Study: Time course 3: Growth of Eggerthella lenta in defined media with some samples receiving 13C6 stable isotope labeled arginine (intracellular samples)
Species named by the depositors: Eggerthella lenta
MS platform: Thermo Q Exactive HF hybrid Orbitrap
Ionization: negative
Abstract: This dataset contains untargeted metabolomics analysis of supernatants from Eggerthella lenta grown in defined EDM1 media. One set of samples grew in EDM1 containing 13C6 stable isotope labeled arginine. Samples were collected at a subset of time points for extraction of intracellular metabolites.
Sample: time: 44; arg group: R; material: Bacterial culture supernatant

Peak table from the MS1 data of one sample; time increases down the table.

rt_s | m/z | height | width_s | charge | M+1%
127 | 314.8176 | 1.5e4 | 13 | - | -
128 | 186.8977 | 1.3e5 | 17 | - | -
128 | 241.8266 | 6.6e4 | 6 | - | -
128 | 212.0634 | 1.4e4 | 7 | - | -
128 | 302.8989 | 1.4e4 | 11 | - | -
129 | 213.8835 | 4.5e4 | 34 | - | -
129 | 214.8207 | 4.1e4 | 8 | - | -
129 | 166.8917 | 3.7e4 | 12 | - | -
129 | 263.9197 | 2.5e4 | 14 | - | -
129 | 360.8813 | 1.8e4 | 9 | - | -
129 | 219.9301 | 1.7e4 | 18 | - | -
129 | 390.0685 | 1.4e4 | 8 | - | -
129 | 231.1255 | 1.3e4 | 7 | - | -
129 | 216.8163 | 1.3e4 | 6 | - | -
129 | 242.1764 | 1.3e4 | 13 | - | -
129 | 343.8204 | 1.3e4 | 12 | - | -
130 | 357.8268 | 1.5e4 | 13 | - | -
130 | 214.0812 | 1.2e4 | 54 | - | -
131 | 191.9285 | 3.4e4 | 71 | - | -
131 | 190.9183 | 1.6e4 | 8 | - | -
131 | 290.8540 | 1.6e4 | 20 | - | -
133 | 190.8786 | 2.9e4 | 24 | - | -
133 | 212.0167 | 2.2e4 | 8 | - | -
133 | 297.8272 | 1.3e4 | 10 | - | -
134 | 153.9000 | 4.1e4 | 13 | - | -
134 | 219.8455 | 3.7e4 | 31 | - | -
134 | 165.0225 | 3.7e4 | 27 | - | -
134 | 91.0068 | 2.6e4 | 13 | - | -
134 | 216.1065 | 2.2e4 | 15 | - | -
134 | 146.9413 | 2.1e4 | 3 | - | -
134 | 214.8923 | 2.1e4 | 4 | - | -
134 | 190.9386 | 2.0e4 | 25 | - | -
134 | 188.9493 | 1.9e4 | 4 | - | -
134 | 316.9426 | 1.5e4 | 9 | - | -
134 | 270.9429 | 1.3e4 | 25 | - | -
134 | 300.9199 | 1.2e4 | 25 | - | -
135 | 339.8385 | 5.3e4 | 124 | - | -
135 | 199.8869 | 4.9e4 | 40 | - | -
135 | 340.8363 | 3.2e4 | 43 | - | -
135 | 113.0086 | 2.5e4 | 6 | - | -
135 | 261.8926 | 2.2e4 | 29 | - | -
135 | 231.9988 | 2.0e4 | 13 | - | -
135 | 255.9900 | 1.8e4 | 5 | - | -
135 | 155.8971 | 1.4e4 | 35 | - | -
135 | 350.8685 | 1.4e4 | 55 | - | -
135 | 187.8888 | 1.3e4 | 30 | - | -
135 | 214.9391 | 2.5e4 | 13 | - | -
135 | 343.0219 | 2.1e4 | 8 | - | -
135 | 187.9083 | 1.8e4 | 21 | - | -
135 | 354.0318 | 1.4e4 | 38 | - | -
135 | 417.8550 | 1.3e4 | 71 | - | -
135 | 136.8945 | 1.3e4 | 10 | - | -
136 | 138.8602 | 2.2e4 | 45 | - | -
136 | 199.0283 | 1.2e4 | 7 | - | -
137 | 190.8817 | 2.6e4 | 15 | - | -
137 | 112.9645 | 2.5e4 | 10 | - | -
137 | 335.8622 | 1.3e4 | 25 | - | -
138 | 227.8946 | 1.3e4 | 23 | - | -
138 | 122.0248 | 1.2e4 | 27 | - | -
138 | 190.9774 | 3.3e4 | 17 | - | -
138 | 185.9478 | 1.9e4 | 39 | - | -
138 | 91.0082 | 1.7e4 | 7 | - | -
138 | 263.8897 | 1.5e4 | 25 | - | -
139 | 255.8223 | 9.7e4 | 37 | - | -
139 | 349.8674 | 8.5e4 | 44 | - | -
139 | 191.0005 | 2.0e4 | 8 | - | -
139 | 190.9181 | 1.8e4 | 23 | - | -
139 | 212.0634 | 1.6e4 | 118 | - | -
139 | 498.7847 | 1.6e4 | 13 | - | -
139 | 340.8548 | 1.3e4 | 22 | - | -
140 | 136.9098 | 4.6e4 | 97 | - | -
140 | 61.9797 | 4.5e4 | 13 | - | -
140 | 112.0170 | 4.2e4 | 3 | - | -
140 | 275.8799 | 2.3e4 | 37 | - | -
140 | 92.9200 | 1.5e4 | 22 | - | -
140 | 482.7900 | 1.3e4 | 16 | - | -
140 | 100.9337 | 1.7e5 | 89 | - | -
140 | 257.8194 | 9.1e4 | 36 | - | -
140 | 297.9536 | 4.9e4 | 6 | - | -
140 | 298.9430 | 1.8e4 | 12 | - | -
140 | 408.8237 | 1.8e4 | 34 | - | -
140 | 82.9543 | 1.6e4 | 20 | - | -
140 | 210.9164 | 1.6e4 | 5 | - | -
140 | 203.0928 | 1.5e4 | 13 | - | -
140 | 210.8842 | 1.4e4 | 33 | - | -
140 | 187.8152 | 1.3e4 | 8 | - | -
140 | 324.9377 | 1.2e4 | 4 | - | -
141 | 169.0177 | 1.1e5 | 7 | - | -
141 | 256.9503 | 6.4e4 | 5 | - | -
141 | 98.9491 | 6.2e4 | 166 | - | -
141 | 258.9509 | 3.6e4 | 5 | - | -
141 | 208.9186 | 2.5e4 | 5 | - | -
141 | 231.9952 | 2.1e4 | 34 | - | -
141 | 129.9364 | 2.0e4 | 15 | - | -
141 | 174.0157 | 1.9e4 | 6 | - | -
141 | 334.8638 | 1.7e4 | 31 | - | -
141 | 157.0506 | 1.5e4 | 17 | - | -
141 | 179.0075 | 1.5e4 | 5 | - | -
141 | 102.9336 | 1.4e4 | 39 | - | -
141 | 231.9181 | 1.3e4 | 15 | - | -
141 | 452.8634 | 1.3e4 | 4 | - | -
141 | 404.8466 | 1.2e4 | 9 | - | -
142 | 212.9455 | 1.3e4 | 4 | - | -
142 | 347.8724 | 1.3e4 | 19 | - | -
143 | 188.0751 | 2.5e4 | 14 | - | -
143 | 157.9313 | 1.4e4 | 31 | - | -
143 | 259.8164 | 3.2e4 | 36 | - | -
143 | 146.9073 | 2.0e4 | 17 | - | -
143 | 124.9550 | 2.0e4 | 21 | - | -
143 | 242.8998 | 1.9e4 | 8 | - | -
143 | 183.0333 | 1.9e4 | 11 | - | -
144 | 215.0050 | 2.1e4 | 10 | - | -
144 | 100.9461 | 2.1e4 | 91 | - | -
144 | 146.9414 | 1.9e4 | 18 | - | -
144 | 281.9489 | 1.2e4 | 20 | - | -
144 | 189.9404 | 1.2e4 | 35 | - | -
145 | 202.0909 | 3.3e4 | 18 | - | -
145 | 168.9994 | 2.4e4 | 9 | - | -
145 | 197.0433 | 1.2e4 | 11 | - | -
147 | 274.9863 | 2.8e4 | 13 | - | -
147 | 308.9665 | 1.3e4 | 16 | - | -
147 | 206.0824 | 2.1e4 | 7 | - | -
147 | 187.8133 | 1.7e4 | 20 | - | -
147 | 326.8303 | 1.6e4 | 30 | - | -
147 | 187.0614 | 1.5e4 | 6 | - | -
147 | 364.8738 | 1.2e4 | 19 | - | -
148 | 315.8336 | 4.4e4 | 29 | - | -
148 | 212.1345 | 1.9e4 | 11 | - | -
148 | 214.8246 | 1.8e4 | 12 | - | -
148 | 190.9387 | 1.7e4 | 29 | - | -
148 | 214.9403 | 1.6e4 | 11 | - | -
148 | 112.9901 | 1.5e4 | 4 | - | -
148 | 173.0820 | 1.3e4 | 40 | - | -
148 | 187.9104 | 1.3e4 | 11 | - | -
149 | 126.9359 | 3.1e4 | 5 | - | -
149 | 229.8744 | 2.4e4 | 31 | - | -
149 | 149.0277 | 5.4e4 | 25 | - | -
149 | 119.0349 | 2.6e4 | 34 | - | -
149 | 326.0368 | 2.2e4 | 25 | - | -
149 | 128.9330 | 1.8e4 | 11 | - | -
149 | 327.8596 | 1.2e4 | 16 | - | -
149 | 112.0404 | 1.2e4 | 37 | - | -
150 | 112.9883 | 3.2e4 | 13 | - | -
150 | 231.9986 | 1.7e4 | 7 | - | -
150 | 342.0881 | 1.7e4 | 7 | - | -
150 | 187.9290 | 1.2e4 | 63 | - | -
151 | 172.8679 | 2.8e4 | 38 | - | -
153 | 253.0931 | 4.3e4 | 8 | - | -
153 | 91.0076 | 1.2e4 | 5 | - | -
153 | 135.0106 | 7.4e4 | 8 | - | -
153 | 91.0004 | 1.8e4 | 15 | - | -
153 | 112.9803 | 1.3e4 | 7 | - | -
154 | 386.8416 | 5.8e4 | 91 | - | -
154 | 317.8306 | 3.0e4 | 29 | - | -
154 | 214.9371 | 1.7e4 | 39 | - | -
155 | 90.9872 | 4.5e4 | 5 | - | -
155 | 265.8509 | 4.4e4 | 125 | - | -
155 | 103.0401 | 3.8e4 | 21 | - | -
155 | 325.8623 | 2.9e4 | 16 | - | -
155 | 212.0166 | 2.3e4 | 23 | - | -
155 | 355.0763 | 1.9e4 | 5 | - | -
155 | 231.8651 | 1.8e4 | 37 | - | -
155 | 356.8292 | 1.7e4 | 21 | - | -
155 | 277.0598 | 1.7e4 | 7 | - | -
155 | 351.8680 | 1.6e4 | 27 | - | -
155 | 321.2108 | 1.5e4 | 10 | - | -
155 | 210.8675 | 1.5e4 | 22 | - | -
155 | 165.0013 | 1.5e4 | 5 | - | -
155 | 370.8396 | 1.4e4 | 17 | - | -
155 | 240.8556 | 1.3e4 | 12 | - | -
155 | 236.9010 | 1.2e4 | 15 | - | -
156 | 287.0887 | 1.4e5 | 6 | 1 | 14
156 | 304.0788 | 1.1e5 | 5 | 1 | 9
156 | 241.0832 | 5.0e4 | 6 | - | -
156 | 170.8709 | 4.7e4 | 34 | - | -
156 | 112.9632 | 3.6e4 | 27 | - | -
156 | 134.0141 | 3.0e4 | 5 | - | -
156 | 388.8419 | 2.5e4 | 72 | - | -
156 | 212.0198 | 2.4e4 | 29 | - | -
156 | 376.8128 | 1.7e4 | 41 | - | -
156 | 278.1510 | 1.7e4 | 5 | - | -
156 | 190.9205 | 1.6e4 | 14 | - | -
156 | 321.8724 | 1.5e4 | 37 | - | -
157 | 133.0121 | 8.2e4 | 3 | - | -
157 | 140.9861 | 5.6e4 | 4 | - | -
157 | 190.8824 | 2.1e4 | 5 | - | -
159 | 387.8433 | 1.4e4 | 54 | - | -
159 | 132.0157 | 5.8e4 | 4 | - | -
159 | 230.9600 | 1.4e4 | 5 | - | -
160 | 131.0350 | 1.8e5 | 9 | - | -
161 | 134.0143 | 5.3e4 | 6 | - | -
161 | 201.9833 | 2.3e4 | 39 | - | -
161 | 245.0933 | 1.9e4 | 8 | - | -
161 | 147.0663 | 1.7e4 | 14 | - | -
161 | 112.9807 | 1.6e4 | 14 | - | -
161 | 87.0452 | 1.3e4 | 8 | - | -
162 | 155.0020 | 1.3e5 | 9 | - | -
162 | 115.0149 | 3.1e4 | 5 | - | -
162 | 214.8205 | 1.4e4 | 11 | - | -
162 | 145.0314 | 2.8e4 | 5 | - | -
